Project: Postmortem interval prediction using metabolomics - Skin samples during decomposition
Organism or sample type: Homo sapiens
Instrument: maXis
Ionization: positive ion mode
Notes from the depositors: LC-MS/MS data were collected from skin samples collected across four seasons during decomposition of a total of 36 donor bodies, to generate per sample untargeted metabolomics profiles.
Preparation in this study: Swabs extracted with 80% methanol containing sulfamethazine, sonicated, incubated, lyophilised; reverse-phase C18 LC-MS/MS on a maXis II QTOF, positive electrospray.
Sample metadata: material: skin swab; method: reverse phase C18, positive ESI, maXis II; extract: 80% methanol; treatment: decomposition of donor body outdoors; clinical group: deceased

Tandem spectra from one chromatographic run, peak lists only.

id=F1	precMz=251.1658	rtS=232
m/e  rel. int. (%)
99.0821  7
120.0656  5
134.9746  8
173.1181  6
192.1172  5
193.1494  6
204.1383  8
233.0804  5
233.1139  6
251.1643  100
//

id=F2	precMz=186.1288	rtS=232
m/e  rel. int. (%)
76.0228  19
101.0628  17
107.0589  14
143.9972  17
161.8965  25
163.1237  22
178.0945  20
181.1270  22
182.1065  24
186.1297  100
//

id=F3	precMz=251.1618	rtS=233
m/e  rel. int. (%)
93.0676  7
125.0407  6
130.0834  6
133.0708  5
210.1121  5
217.1373  7
232.1400  6
233.1448  16
235.2141  13
251.1598  100
//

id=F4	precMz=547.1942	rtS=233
m/e  rel. int. (%)
137.0739  2
173.0944  2
233.0750  20
234.0755  4
245.0464  2
291.1893  2
337.1037  100
338.0278  2
338.1033  15
545.3803  2
//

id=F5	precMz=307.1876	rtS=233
m/e  rel. int. (%)
86.0989  31
179.0995  30
193.1175  42
214.9888  32
273.1851  53
291.1381  37
291.1956  62
303.1039  33
305.2482  51
307.1889  100
//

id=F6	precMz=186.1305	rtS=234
m/e  rel. int. (%)
125.0711  18
145.1009  19
158.1307  13
163.1151  100
164.1174  56
167.1437  29
170.1163  14
181.1178  38
//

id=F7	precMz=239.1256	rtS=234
m/e  rel. int. (%)
105.0335  17
127.0799  10
163.0462  8
163.0724  55
164.1094  7
165.1379  10
208.1750  11
221.1948  9
223.1689  8
239.1246  100
//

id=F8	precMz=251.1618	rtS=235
m/e  rel. int. (%)
98.0693  10
129.1393  12
151.1114  11
167.8759  12
192.1389  10
222.1646  9
232.1281  12
233.1025  9
235.1051  10
251.1629  100
//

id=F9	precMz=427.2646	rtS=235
m/e  rel. int. (%)
118.0671  3
163.0897  3
234.0839  3
234.1536  3
272.9500  3
410.2784  3
425.1256  3
425.1953  9
425.2282  7
427.2648  100
//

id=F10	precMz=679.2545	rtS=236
m/e  rel. int. (%)
243.0954  3
335.1846  2
337.1022  56
338.1024  11
351.2164  4
352.2098  2
365.0584  5
365.1353  100
366.1382  26
367.1390  5
//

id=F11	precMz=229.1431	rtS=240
m/e  rel. int. (%)
93.0729  5
105.0244  8
109.1035  5
110.1031  7
123.1155  5
149.0501  6
173.1156  16
207.0294  5
217.0910  8
229.1407  100
//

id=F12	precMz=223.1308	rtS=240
m/e  rel. int. (%)
125.0974  18
134.0903  29
144.0820  16
161.0639  19
193.1179  23
205.1229  19
206.1512  27
217.0468  15
219.0686  18
223.1319  100
//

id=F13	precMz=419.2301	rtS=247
m/e  rel. int. (%)
213.1104  43
227.1268  41
231.1187  35
245.1379  45
261.1042  29
383.2133  29
401.1713  43
401.2095  100
402.2295  37
417.2400  53
//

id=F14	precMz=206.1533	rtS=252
m/e  rel. int. (%)
83.0800  4
98.9737  5
105.0551  11
105.0733  16
122.0956  12
167.0587  4
185.0951  5
189.1301  6
194.1087  7
206.1500  100
//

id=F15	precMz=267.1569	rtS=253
m/e  rel. int. (%)
95.0900  6
121.1065  6
123.0492  5
179.0870  5
183.1442  6
189.1102  5
250.1395  8
251.1657  6
251.2005  6
267.1555  100
//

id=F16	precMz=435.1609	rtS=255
m/e  rel. int. (%)
121.0574  3
164.0933  3
235.1355  3
249.1407  3
261.1147  3
263.1123  3
349.2036  5
375.2041  3
433.2176  8
435.1605  100
//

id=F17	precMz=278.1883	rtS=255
m/e  rel. int. (%)
89.1085  58
135.1211  41
137.0499  55
159.0755  68
178.0744  53
191.0862  94
192.1006  64
218.1124  75
233.1236  100
234.1323  45
//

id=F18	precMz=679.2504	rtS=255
m/e  rel. int. (%)
337.0385  4
337.1023  43
338.1076  7
351.2106  4
365.0691  4
365.1344  100
366.0948  4
366.1364  19
367.1296  3
677.3568  2
//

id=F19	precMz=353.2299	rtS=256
m/e  rel. int. (%)
111.0910  10
177.1227  12
178.1745  11
185.0632  9
206.0898  8
235.1324  8
295.1469  8
335.2167  8
335.2781  8
351.2147  100
//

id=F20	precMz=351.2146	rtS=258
m/e  rel. int. (%)
95.0868  5
205.0945  5
210.1363  5
233.0739  4
267.0677  6
307.2035  4
327.1671  5
333.1973  7
349.2032  35
351.2115  100
//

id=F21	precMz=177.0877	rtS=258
m/e  rel. int. (%)
177.0500  13
177.0898  100
//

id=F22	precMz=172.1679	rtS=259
m/e  rel. int. (%)
102.0752  10
109.1007  16
116.1187  13
117.0977  15
125.0962  12
172.1676  100
//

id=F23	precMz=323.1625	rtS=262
m/e  rel. int. (%)
119.0831  13
137.0448  19
161.1349  15
173.9853  12
199.0484  14
211.1124  14
265.2152  13
321.1271  15
321.2382  16
323.1635  100
//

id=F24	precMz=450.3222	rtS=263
m/e  rel. int. (%)
105.0732  78
164.1053  64
261.1137  47
264.1873  64
288.1866  44
293.2202  60
302.1673  49
306.2060  100
432.3136  86
448.3101  66
//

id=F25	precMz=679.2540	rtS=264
m/e  rel. int. (%)
337.1046  59
338.1040  11
349.1946  6
351.2105  16
352.2099  3
353.2253  17
365.1352  100
365.1914  3
366.1399  24
367.1356  4
//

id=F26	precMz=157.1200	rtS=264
m/e  rel. int. (%)
83.0846  74
110.0762  71
139.0739  100
139.1125  69
//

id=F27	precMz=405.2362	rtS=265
m/e  rel. int. (%)
154.1516  40
163.0500  39
213.1262  39
231.1438  44
247.0821  40
270.1846  38
369.2543  41
389.2933  37
403.2202  100
405.2335  93
//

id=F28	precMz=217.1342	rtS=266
m/e  rel. int. (%)
101.0613  5
105.0325  3
147.0514  32
160.9925  6
161.0610  5
162.0857  6
170.1156  5
179.0070  6
215.0240  9
217.1325  100
//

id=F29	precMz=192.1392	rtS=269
m/e  rel. int. (%)
105.0727  100
122.0930  63
131.0719  16
138.0894  26
151.1185  31
175.1003  36
175.1463  17
//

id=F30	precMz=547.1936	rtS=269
m/e  rel. int. (%)
233.0817  11
234.0830  3
335.1879  6
337.1053  100
338.1071  22
339.1151  4
351.1737  2
365.1401  2
526.0070  2
545.3320  2
//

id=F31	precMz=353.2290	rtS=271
m/e  rel. int. (%)
98.0988  4
126.0403  4
209.1103  4
267.1794  4
291.1959  7
304.1474  4
335.1945  4
351.1415  6
351.2115  49
353.2270  100
//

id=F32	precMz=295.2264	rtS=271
m/e  rel. int. (%)
93.0718  61
95.0436  33
149.1178  35
259.1951  49
266.9788  34
275.2002  37
277.2085  100
278.2319  35
293.1772  77
293.2119  68
//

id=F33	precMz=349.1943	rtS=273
m/e  rel. int. (%)
189.1275  15
213.1464  14
263.0742  17
274.2054  14
292.2243  22
295.2199  15
320.2274  14
347.1593  28
347.1849  62
349.1987  100
//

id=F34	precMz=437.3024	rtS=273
m/e  rel. int. (%)
189.1161  5
207.1397  5
237.1139  6
248.0699  4
307.1444  5
336.1619  5
337.1052  5
419.2862  8
435.2704  34
437.2970  100
//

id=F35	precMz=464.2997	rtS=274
m/e  rel. int. (%)
163.0991  9
168.0653  17
169.0725  23
170.0804  100
176.0553  9
233.0711  11
277.2107  17
335.1628  11
462.3091  14
464.2995  25
//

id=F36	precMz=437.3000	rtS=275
m/e  rel. int. (%)
125.0674  13
139.0250  13
189.1051  15
360.2658  16
421.2898  17
435.1898  15
435.2281  22
435.2691  57
435.3087  22
437.3001  100
//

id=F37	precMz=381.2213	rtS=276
m/e  rel. int. (%)
139.9745  49
196.1569  46
226.1453  73
267.1780  54
289.1711  47
317.2184  59
335.2148  100
362.2412  52
379.1417  44
379.1893  49
//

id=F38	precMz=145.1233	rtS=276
m/e  rel. int. (%)
89.0545  5
90.0685  11
103.0741  19
127.0809  6
145.1194  100
//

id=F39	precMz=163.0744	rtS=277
m/e  rel. int. (%)
105.0316  100
106.0328  12
163.0776  70
//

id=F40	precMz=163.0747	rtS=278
m/e  rel. int. (%)
105.0355  21
106.0559  5
121.0938  6
141.9837  11
163.0776  100
//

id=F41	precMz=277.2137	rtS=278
m/e  rel. int. (%)
93.0714  100
122.0469  79
161.1224  59
166.0635  61
166.0869  70
187.1364  48
222.1634  57
233.1312  75
259.2043  53
261.2135  53
//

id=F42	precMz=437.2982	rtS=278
m/e  rel. int. (%)
123.0544  8
141.0619  8
249.2026  9
267.2136  11
387.2166  8
419.2625  8
435.2055  18
435.2797  56
435.3180  15
437.2965  100
//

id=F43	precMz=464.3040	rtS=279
m/e  rel. int. (%)
153.0444  8
155.0602  7
168.0578  21
169.0710  22
170.0779  100
277.2157  17
292.1864  9
295.2343  11
432.2575  9
462.2877  10
//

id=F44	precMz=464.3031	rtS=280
m/e  rel. int. (%)
168.0644  16
169.0739  30
170.0791  100
171.0725  11
277.2090  15
278.2063  6
290.2100  11
292.1920  10
446.2972  6
464.2992  16
//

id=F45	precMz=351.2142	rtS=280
m/e  rel. int. (%)
99.0838  10
151.1123  10
162.1184  9
189.0873  9
211.0226  9
235.1300  11
333.1977  8
334.2033  8
349.1965  53
351.2125  100
//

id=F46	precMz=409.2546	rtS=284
m/e  rel. int. (%)
112.0392  6
185.1149  5
207.1686  5
233.0733  4
271.1711  6
280.1400  5
339.2277  5
407.2269  16
407.2714  7
409.2512  100
//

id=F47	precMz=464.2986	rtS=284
m/e  rel. int. (%)
168.0639  20
169.0745  35
170.0818  100
171.0896  14
233.0885  15
242.1616  16
277.2185  13
364.2045  23
432.2813  20
464.2987  33
//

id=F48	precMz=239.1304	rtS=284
m/e  rel. int. (%)
86.0997  7
95.0887  9
117.0907  11
162.9106  9
163.0472  13
163.0746  100
203.0504  10
215.0131  9
220.1891  8
239.1331  18
//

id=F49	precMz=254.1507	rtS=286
m/e  rel. int. (%)
105.0663  53
109.0649  24
122.0982  100
123.1096  31
125.1026  31
147.0818  24
152.0919  23
189.1371  27
237.2145  25
238.1895  26
//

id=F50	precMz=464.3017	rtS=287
m/e  rel. int. (%)
168.0639  43
169.0732  31
170.0799  100
277.2188  16
280.1873  14
292.1905  9
364.2057  12
432.2640  16
433.2781  8
464.3050  14
//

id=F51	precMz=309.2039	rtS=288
m/e  rel. int. (%)
117.0668  36
123.0834  33
125.0943  35
273.1873  64
289.1880  33
291.1996  86
292.1776  30
293.2115  52
307.1949  41
309.1999  100
//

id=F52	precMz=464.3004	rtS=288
m/e  rel. int. (%)
169.0733  49
170.0813  100
277.2148  15
280.1883  20
364.1916  16
432.2679  73
433.2760  39
462.2749  16
462.3072  19
464.3068  46
//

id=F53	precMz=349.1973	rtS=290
m/e  rel. int. (%)
105.0323  11
131.0752  7
149.0572  8
195.0956  6
221.1064  8
227.1819  6
261.1089  6
292.2318  7
304.0871  7
349.1921  100
//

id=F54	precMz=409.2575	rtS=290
m/e  rel. int. (%)
181.0966  6
256.2177  6
266.1575  6
339.2436  8
372.2185  6
391.2358  8
407.2409  10
407.2678  7
407.3283  7
409.2567  100
//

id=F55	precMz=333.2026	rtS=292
m/e  rel. int. (%)
105.0346  3
149.0612  24
150.0600  3
279.2317  4
280.2411  2
297.2469  2
317.1974  2
331.1740  3
331.2321  2
333.2012  100
//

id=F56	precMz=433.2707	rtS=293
m/e  rel. int. (%)
85.1031  43
119.0879  42
137.0458  100
203.0872  54
246.1774  66
295.2301  67
306.2072  70
385.1909  49
431.2477  72
431.2779  66
//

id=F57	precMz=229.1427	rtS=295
m/e  rel. int. (%)
89.0621  5
105.0263  6
105.0415  5
109.1077  9
149.0671  10
155.1051  6
173.1232  14
207.0258  4
211.1446  12
229.1458  100
//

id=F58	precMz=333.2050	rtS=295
m/e  rel. int. (%)
105.0308  10
149.0600  100
150.0676  16
261.2244  13
271.1693  9
279.2353  28
296.2379  9
297.2421  19
316.0923  8
331.1895  9
//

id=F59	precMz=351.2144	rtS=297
m/e  rel. int. (%)
100.0872  6
107.0919  8
151.1046  5
179.1084  6
259.2125  7
271.0459  6
277.2025  6
291.1713  5
349.1783  20
351.2101  100
//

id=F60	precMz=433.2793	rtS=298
m/e  rel. int. (%)
118.0631  13
137.0455  40
177.1128  11
247.1119  11
292.1875  26
304.2302  12
415.2981  17
431.2312  14
431.3408  12
433.2779  100
//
